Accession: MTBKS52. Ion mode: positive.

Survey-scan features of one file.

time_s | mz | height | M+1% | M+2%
807 | 512.190 | 8.9e1 | - | -
807 | 537.153 | 7.3e1 | - | -
807 | 514.269 | 4.6e1 | 38 | -
807 | 781.267 | 4.1e1 | - | -
807 | 538.144 | 3.9e1 | - | -
807 | 714.154 | 2.9e1 | - | -
807 | 111.122 | 1.6e1 | - | -
807 | 1506.560 | 6.3e1 | - | -
807 | 1018.368 | 4.6e1 | - | -
807 | 780.259 | 4.5e1 | - | -
807 | 1121.260 | 4.1e1 | - | -
807 | 709.146 | 3.6e1 | - | -
807 | 510.694 | 2.7e1 | - | -
807 | 521.204 | 2.3e1 | - | -
807 | 1009.424 | 2.2e1 | - | -
807 | 747.359 | 2.1e1 | - | -
807 | 1448.646 | 2.1e1 | - | -
807 | 1043.352 | 1.7e1 | - | -
808 | 1019.361 | 8.1e1 | 64 | -
808 | 578.150 | 7.2e1 | - | -
808 | 752.292 | 3.5e1 | - | -
808 | 779.248 | 2.6e1 | 85 | -
808 | 271.581 | 2.1e1 | - | -
808 | 715.129 | 2.0e1 | - | -
808 | 1471.643 | 1.9e1 | - | -
808 | 1527.546 | 1.7e1 | - | -
808 | 752.811 | 1.7e1 | - | -
808 | 528.292 | 7.9e1 | - | -
808 | 1501.553 | 3.4e1 | 94 | -
808 | 502.189 | 2.4e1 | - | -
808 | 1122.283 | 2.3e1 | - | -
808 | 1525.567 | 2.1e1 | - | -
808 | 782.741 | 1.7e1 | - | -
809 | 271.085 | 7.7e1 | - | -
809 | 1019.380 | 7.4e1 | - | -
809 | 491.246 | 4.9e1 | - | -
809 | 449.234 | 4.6e1 | - | -
809 | 639.071 | 3.3e1 | - | -
809 | 113.020 | 2.4e1 | - | -
810 | 693.146 | 3.1e1 | - | -
810 | 1121.273 | 3.0e1 | - | -
810 | 939.414 | 2.2e1 | - | -
810 | 1562.446 | 1.7e1 | - | -
810 | 702.418 | 1.5e1 | - | -
810 | 145.951 | 1.5e1 | - | -
810 | 467.237 | 6.3e1 | - | -
810 | 542.156 | 4.5e1 | - | -
810 | 1561.470 | 2.7e1 | - | -
811 | 291.593 | 5.4e1 | - | -
811 | 582.167 | 1.9e1 | - | -
811 | 1022.374 | 8.0e1 | - | -
811 | 888.448 | 3.7e1 | - | -
811 | 1123.262 | 2.0e1 | - | -
811 | 1043.345 | 1.7e1 | - | -
812 | 269.081 | 1.9e1 | - | -
812 | 989.419 | 3.8e1 | - | -
812 | 271.586 | 2.2e1 | - | -
812 | 502.178 | 1.5e1 | - | -
813 | 291.597 | 4.7e1 | - | -
813 | 918.426 | 3.1e1 | - | -
814 | 115.970 | 2.8e1 | - | -
814 | 101.074 | 2.4e1 | - | -
814 | 705.291 | 2.1e1 | - | -
815 | 529.347 | 7.4e1 | - | -
815 | 270.587 | 2.7e1 | - | -
815 | 158.963 | 1.9e1 | - | -
818 | 154.965 | 1.5e1 | - | -
819 | 186.975 | 3.0e1 | - | -
819 | 888.464 | 1.5e1 | - | -
819 | 141.982 | 3.8e1 | - | -
819 | 182.962 | 3.4e1 | - | -
820 | 139.993 | 5.5e1 | - | -
820 | 263.226 | 3.3e1 | - | -
821 | 110.023 | 2.1e1 | - | -
821 | 616.381 | 1.7e1 | - | -
821 | 101.507 | 1.4e1 | - | -
821 | 140.997 | 3.4e1 | - | -
822 | 435.219 | 3.3e1 | - | -
822 | 483.246 | 2.9e1 | - | -
822 | 302.962 | 2.2e1 | - | -
823 | 217.188 | 1.7e1 | - | -
823 | 100.016 | 1.5e1 | - | -
823 | 319.286 | 1.5e1 | - | -
823 | 457.209 | 4.6e1 | - | -
823 | 101.078 | 1.9e1 | - | -
824 | 607.218 | 6.6e1 | - | -
825 | 145.953 | 2.2e1 | - | -
825 | 482.300 | 3.8e1 | - | -
826 | 141.987 | 3.6e1 | - | -
826 | 376.300 | 2.3e1 | 29 | -
826 | 545.345 | 7.0e1 | - | -
827 | 691.356 | 1.4e1 | - | -
827 | 742.410 | 2.8e1 | - | -
827 | 223.987 | 2.6e1 | - | -
827 | 418.225 | 2.0e1 | - | -
827 | 142.992 | 1.7e1 | - | -
828 | 243.879 | 3.4e1 | - | -
828 | 284.898 | 1.6e1 | - | -
829 | 435.225 | 2.5e1 | - | -
829 | 280.252 | 3.8e1 | - | -
